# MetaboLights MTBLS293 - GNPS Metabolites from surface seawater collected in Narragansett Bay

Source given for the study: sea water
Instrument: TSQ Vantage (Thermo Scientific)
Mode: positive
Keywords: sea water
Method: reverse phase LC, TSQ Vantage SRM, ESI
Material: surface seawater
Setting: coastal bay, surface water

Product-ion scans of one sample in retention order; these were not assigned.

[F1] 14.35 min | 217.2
top (50-100%)	199.0 217.0
high (15-50%)	80.9 127.0 144.9 155.1 175.9 189.1
mid (4-15%)	72.8 111.1 135.2 159.0 171.1 172.1 172.8 175.1 199.9 202.4

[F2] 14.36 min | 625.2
top (50-100%)	570.0 608.1
high (15-50%)	463.2 465.2 489.5 568.6 583.3 609.0
mid (4-15%)	295.1 317.1 371.2 533.2 537.3 592.5 609.7
low (0-4%)	211.0

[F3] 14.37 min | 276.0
top (50-100%)	234.8
high (15-50%)	230.1
mid (4-15%)	174.2 177.0 199.1 203.4 204.2 212.9 231.1 232.1 233.1 234.2 239.4 248.2 257.1 258.2 258.8 267.1

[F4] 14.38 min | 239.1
top (50-100%)	221.1
high (15-50%)	162.9 193.2 197.0
mid (4-15%)	110.9 123.1 125.1 137.1 151.5 153.1 179.2 181.0 189.2 203.2 211.0 239.1
low (0-4%)	127.9 187.2

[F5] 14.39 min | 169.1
top (50-100%)	127.9 133.0 151.1
high (15-50%)	169.0
mid (4-15%)	95.2 109.0 110.4 123.0 125.0 126.8 136.0 137.0 141.0 148.0 148.5 152.1 156.8 160.1

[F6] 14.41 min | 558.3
top (50-100%)	523.2 541.1
high (15-50%)	215.1
mid (4-15%)	391.3 478.9
low (0-4%)	435.3 513.0 548.7

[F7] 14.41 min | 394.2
top (50-100%)	209.0 377.0
mid (4-15%)	191.0 376.2
low (0-4%)	352.9

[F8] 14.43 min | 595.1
top (50-100%)	287.1
high (15-50%)	288.1 310.2 329.0 377.8 577.1
mid (4-15%)	233.6 243.1 309.4 311.2 431.0 448.2 459.0 557.9 559.4 578.2 579.1

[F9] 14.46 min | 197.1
top (50-100%)	135.0 179.0
mid (4-15%)	107.0 151.0 155.1 161.0 169.1 176.1
low (0-4%)	133.1 156.0

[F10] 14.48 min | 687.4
top (50-100%)	651.3
high (15-50%)	303.3 503.3 525.8 643.1 657.8
mid (4-15%)	266.9 345.3 371.2 522.7 529.0 555.4 649.0 652.4 673.0

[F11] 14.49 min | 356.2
top (50-100%)	320.8 337.4 338.2 339.2
high (15-50%)	220.9 252.1 261.2 278.1 293.1 295.3 296.2 311.1 314.9 319.9 324.2 350.2
mid (4-15%)	192.0 265.3

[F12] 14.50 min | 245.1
top (50-100%)	110.9 169.0 187.1
high (15-50%)	125.0 200.1 227.1
mid (4-15%)	97.0 100.9 123.0 128.9 245.1
low (0-4%)	83.0 185.1 199.0

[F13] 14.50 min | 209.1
top (50-100%)	191.0
high (15-50%)	108.9 127.0 209.2
mid (4-15%)	123.0 135.1 153.2 163.0 167.9 173.1 186.5 194.2
low (0-4%)	150.1 165.2 166.3

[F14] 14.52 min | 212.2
top (50-100%)	194.1
high (15-50%)	149.1 167.0
mid (4-15%)	121.1 170.1 171.0 195.1 212.1
low (0-4%)	159.1 184.0 191.1

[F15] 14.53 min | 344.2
top (50-100%)	273.2 291.2 309.1
high (15-50%)	211.0 251.2 326.1 327.0
mid (4-15%)	171.1 193.1 215.1 233.1 237.0 255.3 331.4 335.1
low (0-4%)	250.3 298.9 309.7

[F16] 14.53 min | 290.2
top (50-100%)	245.3 248.9 272.2 272.8
high (15-50%)	147.0 170.2 234.1 243.4 273.3 290.2
mid (4-15%)	145.8 186.2 195.2 205.9 210.2 212.8 219.1 248.2

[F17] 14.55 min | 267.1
top (50-100%)	249.2
high (15-50%)	185.2 209.1 210.4 215.3 221.1 226.0 231.3 249.9 267.4
mid (4-15%)	109.0 165.1 193.1 206.9 211.1 223.0 229.3 235.1

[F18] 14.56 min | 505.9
top (50-100%)	188.2 373.1 395.9 443.0 461.9 483.1
high (15-50%)	211.1 241.2 305.1 347.3 385.2 430.1 445.0 455.4 471.2 487.0 488.3 493.5

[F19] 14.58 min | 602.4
top (50-100%)	567.2
high (15-50%)	215.2 585.2
mid (4-15%)	259.2 303.3 347.2 391.3 479.1 564.5
low (0-4%)	261.6 348.8

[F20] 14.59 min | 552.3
top (50-100%)	184.0
high (15-50%)	340.6 534.4 535.4
mid (4-15%)	185.0 259.1 432.5 457.2 495.3 521.1 536.2

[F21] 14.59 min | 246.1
top (50-100%)	170.0 188.1 228.0
high (15-50%)	111.0 112.1 129.8 168.9 187.1 229.1 246.2
mid (4-15%)	82.9 125.0 125.9 129.1 200.9 204.8 227.1 237.7

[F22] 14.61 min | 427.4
top (50-100%)	269.0 287.1
high (15-50%)	129.0 381.1 409.3
mid (4-15%)	141.0 211.9 242.0 251.1 268.2 279.1 310.8 396.3
low (0-4%)	167.1 333.4 399.1

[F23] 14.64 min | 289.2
top (50-100%)	247.8 271.1
high (15-50%)	145.2 158.9 220.9 242.9 253.0
mid (4-15%)	109.1 148.1 171.1 195.1 211.8 213.2 229.0 233.0 244.2 254.0
low (0-4%)	189.4

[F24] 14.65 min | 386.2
top (50-100%)	177.1 333.3 351.1
high (15-50%)	189.3 296.9 312.1 315.2 322.8 349.9 368.3 369.3
mid (4-15%)	159.2 199.3 332.6 337.4 367.6 378.3 385.9

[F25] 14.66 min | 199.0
top (50-100%)	82.9 97.0 157.9 199.2
high (15-50%)	68.9 80.9 93.0 94.9 107.0 111.0 114.0 121.0 128.0 181.1
mid (4-15%)	72.0 78.9 100.1 125.0

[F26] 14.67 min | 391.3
top (50-100%)	150.0 375.2
high (15-50%)	149.0 151.0 167.1 168.8 262.6 279.9 280.9 322.5 357.0 384.4
mid (4-15%)	168.0 277.0 279.0 294.9 347.0 371.3

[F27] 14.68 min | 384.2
top (50-100%)	320.9
high (15-50%)	154.9 261.0 313.2 331.1 348.2 366.3 367.0
mid (4-15%)	117.1 137.0 145.2 173.1 177.1 290.0 311.2 349.1 368.2 384.3

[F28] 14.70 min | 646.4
top (50-100%)	611.2 629.2
high (15-50%)	303.3 347.0 435.3 479.4
mid (4-15%)	215.1 259.3 391.4 453.1 523.2 567.4
low (0-4%)	524.8

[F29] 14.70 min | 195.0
top (50-100%)	153.8
high (15-50%)	135.0
mid (4-15%)	138.0 152.9 177.0
low (0-4%)	57.9 149.0 166.1 174.1

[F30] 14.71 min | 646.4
top (50-100%)	612.3
high (15-50%)	215.1 480.3 630.3
mid (4-15%)	216.1 348.3 434.4 436.4 479.3 510.8 524.3 567.6 588.8 603.3 611.5 629.2
low (0-4%)	275.0

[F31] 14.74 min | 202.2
top (50-100%)	142.2 184.0 185.0 202.1
high (15-50%)	130.0 145.9 156.0 157.1 159.1 160.1 161.0 167.3 175.2 190.2
mid (4-15%)	82.9 141.1 174.0 191.0

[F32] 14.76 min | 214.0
top (50-100%)	157.9 173.0 196.1 214.2
high (15-50%)	88.0 100.2 168.0 168.8 193.3 195.2 197.1
mid (4-15%)	93.0 119.0 121.0 142.6 179.1 186.0 190.3

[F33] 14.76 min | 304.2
top (50-100%)	226.9 286.7
mid (4-15%)	263.0 280.7 286.1
low (0-4%)	258.2 285.2

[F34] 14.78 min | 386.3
top (50-100%)	269.2 280.3 316.1 334.0 369.0
high (15-50%)	150.2 170.9 199.2 220.2 284.4 298.2 313.1 327.1 328.9 331.4 344.8 358.8 369.7

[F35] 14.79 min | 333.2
top (50-100%)	315.1
high (15-50%)	279.2 297.1
mid (4-15%)	173.0 191.1 203.2 213.1 219.3 229.0 234.9 245.0 247.3 251.2 255.3 269.4 273.1 316.2
low (0-4%)	153.2

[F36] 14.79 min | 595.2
top (50-100%)	287.2 307.9 309.1 558.7 576.5 577.4
high (15-50%)	326.9 399.3 449.0 475.0 502.8 521.4 544.9 560.5
mid (4-15%)	375.1 401.3 563.2
low (0-4%)	549.3

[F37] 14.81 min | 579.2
top (50-100%)	271.0
high (15-50%)	561.3
mid (4-15%)	221.2 343.5 453.0 494.1 542.2 556.0
low (0-4%)	391.3 399.1 533.1

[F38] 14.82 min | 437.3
top (50-100%)	392.0
high (15-50%)	391.0
mid (4-15%)	149.0 261.7 310.4 379.1 405.1 418.8 419.3 427.4 428.3
low (0-4%)	267.2 283.1 301.5 401.1

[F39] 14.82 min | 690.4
top (50-100%)	655.4 673.3
high (15-50%)	347.1 435.3 479.3 610.9 654.8
mid (4-15%)	215.0 259.3 303.3 391.1 395.3 478.8 522.8 556.5 567.1 652.7 654.0

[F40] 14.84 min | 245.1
top (50-100%)	169.0 187.0
high (15-50%)	110.9 227.1
mid (4-15%)	82.9 124.9 129.0
low (0-4%)	101.0

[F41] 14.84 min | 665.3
top (50-100%)	344.3 449.0 481.1 503.3 619.0 634.9 637.7 647.2
high (15-50%)	529.3 615.4 645.2
mid (4-15%)	285.2 293.1 628.1

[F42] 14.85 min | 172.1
top (50-100%)	88.9 89.9 125.9
high (15-50%)	72.1 130.0 131.0 144.0 151.6 153.9 155.1 172.1
mid (4-15%)	72.8 74.1 101.9 151.1 160.5 163.0
low (0-4%)	88.0

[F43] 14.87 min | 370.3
top (50-100%)	299.1 317.0
mid (4-15%)	263.1 316.2 325.2 352.0
low (0-4%)	253.3 259.1 281.3 288.9 353.1

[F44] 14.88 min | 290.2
top (50-100%)	245.1 248.9 272.2
high (15-50%)	109.1 237.5 243.7 269.1 273.0
mid (4-15%)	99.8 156.1 164.1 167.9 183.7 184.2 189.0 218.8 232.2 262.3

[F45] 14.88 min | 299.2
top (50-100%)	263.1 281.3
high (15-50%)	185.1 197.1 199.1 221.1 239.1 253.2 299.2
mid (4-15%)	157.1 169.1 171.2 205.2 207.2 225.2 229.1 243.2 257.1

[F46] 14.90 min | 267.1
top (50-100%)	225.0 225.9 249.0 267.3
high (15-50%)	100.1 109.1 167.0 169.1 175.1 184.9 193.3 204.0 224.3 230.9 235.4 243.9 249.9
mid (4-15%)	165.1

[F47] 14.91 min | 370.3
top (50-100%)	128.9 146.8 300.2
high (15-50%)	237.2 240.9 259.0 318.2 329.8 350.9 353.1
mid (4-15%)	111.1 217.1 251.2 254.1 317.6 334.9 341.4 342.7

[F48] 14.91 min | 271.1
top (50-100%)	253.0
high (15-50%)	225.9 230.2
mid (4-15%)	95.9 211.2 212.0 229.4 235.1 242.0 271.1
low (0-4%)	120.1 173.3 183.2 199.0 225.0 243.0 256.0

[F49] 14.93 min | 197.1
top (50-100%)	179.1
high (15-50%)	135.0 161.1
mid (4-15%)	95.1 141.2 155.1 155.8 168.9 176.2
low (0-4%)	124.9 133.0 165.1 168.2 177.0

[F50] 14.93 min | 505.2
top (50-100%)	159.3 169.1 187.1 279.2
high (15-50%)	193.3 205.1 275.2 311.0 343.1 390.3 395.3 433.5 443.4 451.2 468.7 486.5 487.1 505.2

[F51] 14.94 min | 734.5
top (50-100%)	699.2
high (15-50%)	215.3 303.2 347.2 717.4
mid (4-15%)	259.2 373.5 391.3 435.3 438.2 521.6 523.3 654.9 716.1

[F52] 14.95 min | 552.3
top (50-100%)	534.2
high (15-50%)	184.0
mid (4-15%)	266.3 454.6 494.3 495.0 516.4 525.6 534.8
low (0-4%)	267.2 351.3 422.6 451.8 472.1 516.9

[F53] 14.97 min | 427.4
top (50-100%)	268.9 287.0
high (15-50%)	128.9 391.3 409.2
mid (4-15%)	131.1 147.1 234.1 265.1 269.5 299.3 301.3 301.9 314.9 327.6 346.3 367.0
low (0-4%)	349.0

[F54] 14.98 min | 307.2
top (50-100%)	289.0
high (15-50%)	109.0
mid (4-15%)	126.7 137.0 151.0 179.1 195.0 233.1 261.1 271.1 290.2
low (0-4%)	154.8 253.2

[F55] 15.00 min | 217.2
top (50-100%)	199.0
high (15-50%)	126.9 176.0 182.2 200.1 217.1
mid (4-15%)	72.8 131.1 135.1 144.9 164.3 170.9 173.1 175.0 181.1 189.3 196.2 205.6

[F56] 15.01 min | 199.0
top (50-100%)	82.9 96.9 157.9 199.2
high (15-50%)	68.9 79.0 80.9 93.0 94.9 100.0 107.0 111.0 114.0 121.0 125.0 128.0 180.1 181.0

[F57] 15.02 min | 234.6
top (50-100%)	179.1 214.0
high (15-50%)	193.9 234.2
mid (4-15%)	152.0 189.0 191.8 193.0 196.2 216.4 217.2 222.7
low (0-4%)	153.2 175.2 202.1 207.3

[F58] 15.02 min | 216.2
top (50-100%)	198.1 199.1
high (15-50%)	163.2 181.1
mid (4-15%)	174.9 215.9

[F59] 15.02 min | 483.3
top (50-100%)	321.3
high (15-50%)	229.2 363.2 411.1 429.1 447.2 465.0 473.6
mid (4-15%)	170.3 287.1 319.2 323.9 337.5 381.1 420.2 422.5 439.0 465.7

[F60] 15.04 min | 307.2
top (50-100%)	290.1
high (15-50%)	108.9 110.0 272.2 289.1
mid (4-15%)	126.7 150.9 179.0 267.0 291.2
low (0-4%)	119.0 138.0 154.9 180.1 234.3 262.1

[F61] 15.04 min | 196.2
top (50-100%)	154.8
high (15-50%)	153.9 175.2 178.2 179.1 184.3 196.2
mid (4-15%)	95.1 119.0 125.3 136.1 138.1 139.2 140.2 149.0 151.0 161.2 181.1

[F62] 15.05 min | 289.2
top (50-100%)	271.1
high (15-50%)	108.9 179.1 215.2 229.2 233.1 247.1 253.3
mid (4-15%)	135.0 145.0 151.1 187.1 189.1 205.0 211.0 213.2 247.8 272.4

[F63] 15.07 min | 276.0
top (50-100%)	234.9
mid (4-15%)	197.0 215.1 216.2 230.1 231.0 245.1 246.1 248.3 257.1 258.2 259.0 275.9
low (0-4%)	193.9 198.2 219.2 227.9 260.2

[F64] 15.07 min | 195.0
top (50-100%)	153.9
mid (4-15%)	135.0 137.0 166.1 176.9 194.9
low (0-4%)	136.0 137.9 149.0 152.9

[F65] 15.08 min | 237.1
top (50-100%)	159.1 219.1
high (15-50%)	177.1 181.0
mid (4-15%)	135.0 144.0 149.2 161.1 163.1 173.1 191.0 201.1 236.8
low (0-4%)	133.1 137.1 152.9 195.1 195.7

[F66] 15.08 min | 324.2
top (50-100%)	269.1
high (15-50%)	268.1
mid (4-15%)	213.2 307.1

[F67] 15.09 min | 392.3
top (50-100%)	148.9 149.9
high (15-50%)	167.0 167.9 261.5 279.1 280.1
mid (4-15%)	112.9 260.6 356.1 374.3 375.3
low (0-4%)	258.4

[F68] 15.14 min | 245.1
top (50-100%)	188.0
high (15-50%)	187.0
mid (4-15%)	228.0 229.0

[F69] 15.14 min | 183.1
top (50-100%)	162.5
high (15-50%)	141.9 171.3
mid (4-15%)	165.0

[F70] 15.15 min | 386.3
top (50-100%)	264.2 333.2
high (15-50%)	177.1 291.2 297.1 305.6 311.1 319.2 324.4 332.2 341.3 351.2 354.3 364.1 368.3 369.1
mid (4-15%)	285.3 350.1

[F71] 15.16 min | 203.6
top (50-100%)	162.0 163.2 185.1 203.2
high (15-50%)	105.0 135.9 142.9 145.1 148.1 150.1 154.7 157.0 159.1 175.0 176.7 183.0 186.1 194.2

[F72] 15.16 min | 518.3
top (50-100%)	290.1 406.0 459.0 493.1 500.1 509.1
high (15-50%)	313.4 321.4 331.2 444.2 447.5 459.9 483.2 499.2
mid (4-15%)	185.1 200.9 465.2 488.5

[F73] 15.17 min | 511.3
top (50-100%)	267.2 268.0 493.9
high (15-50%)	424.0 443.9 463.1 503.3
mid (4-15%)	240.9 286.4 318.1 326.4 379.2 396.7 432.1 457.9 471.0
low (0-4%)	493.0

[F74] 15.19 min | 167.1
top (50-100%)	125.9
high (15-50%)	137.0 167.0
mid (4-15%)	138.9
